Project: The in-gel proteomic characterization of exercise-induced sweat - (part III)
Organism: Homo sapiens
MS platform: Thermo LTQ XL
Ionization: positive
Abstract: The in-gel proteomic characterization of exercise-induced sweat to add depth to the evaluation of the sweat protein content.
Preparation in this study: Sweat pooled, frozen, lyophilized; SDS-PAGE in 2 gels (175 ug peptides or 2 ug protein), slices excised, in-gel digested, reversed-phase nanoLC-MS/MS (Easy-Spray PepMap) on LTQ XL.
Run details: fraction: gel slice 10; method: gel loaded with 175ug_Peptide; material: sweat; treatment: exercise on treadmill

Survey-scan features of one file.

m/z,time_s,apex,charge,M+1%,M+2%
559.294,1157,7.9e4,-,-,-
538.315,1166,3.9e4,-,-,-
604.218,1166,1.4e4,-,-,-
605.227,1166,1.2e4,1,28,-
417.290,1166,9.9e3,-,-,-
515.330,1175,7.8e5,1,24,2
569.249,1175,3.1e4,1,27,-
561.269,1175,1.2e4,-,-,-
705.272,1175,1.1e4,-,-,-
690.256,1175,1.0e4,-,-,-
575.314,1192,4.7e4,1,27,-
645.331,1192,4.0e4,1,29,-
1126.488,1192,2.6e4,1,54,-
584.262,1192,1.3e4,-,-,-
425.237,1192,1.3e4,-,-,-
509.217,1192,1.2e4,-,-,-
460.251,1192,1.1e4,-,-,-
537.300,1192,1.1e4,-,-,-
601.367,1201,1.7e5,-,-,-
416.287,1201,4.3e4,-,-,-
655.286,1201,1.8e4,1,35,-
495.254,1201,1.7e4,-,-,-
438.269,1201,1.6e4,-,-,-
643.316,1201,1.5e4,-,-,-
740.369,1201,1.3e4,-,-,-
553.332,1210,1.1e5,1,23,4
623.349,1210,1.1e5,1,26,5
569.297,1210,2.6e4,1,28,-
555.308,1210,1.8e4,1,29,-
431.261,1210,1.4e4,1,29,-
640.318,1210,1.2e4,-,-,-
531.350,1219,2.3e5,1,23,3
1148.470,1219,1.3e4,1,44,-
677.268,1219,1.3e4,1,40,-
387.131,1219,1.3e4,-,-,-
602.370,1228,4.7e4,-,-,-
539.287,1228,2.8e4,-,-,-
722.328,1228,2.3e4,-,-,-
736.317,1228,1.6e4,-,-,-
597.297,1228,1.5e4,-,-,-
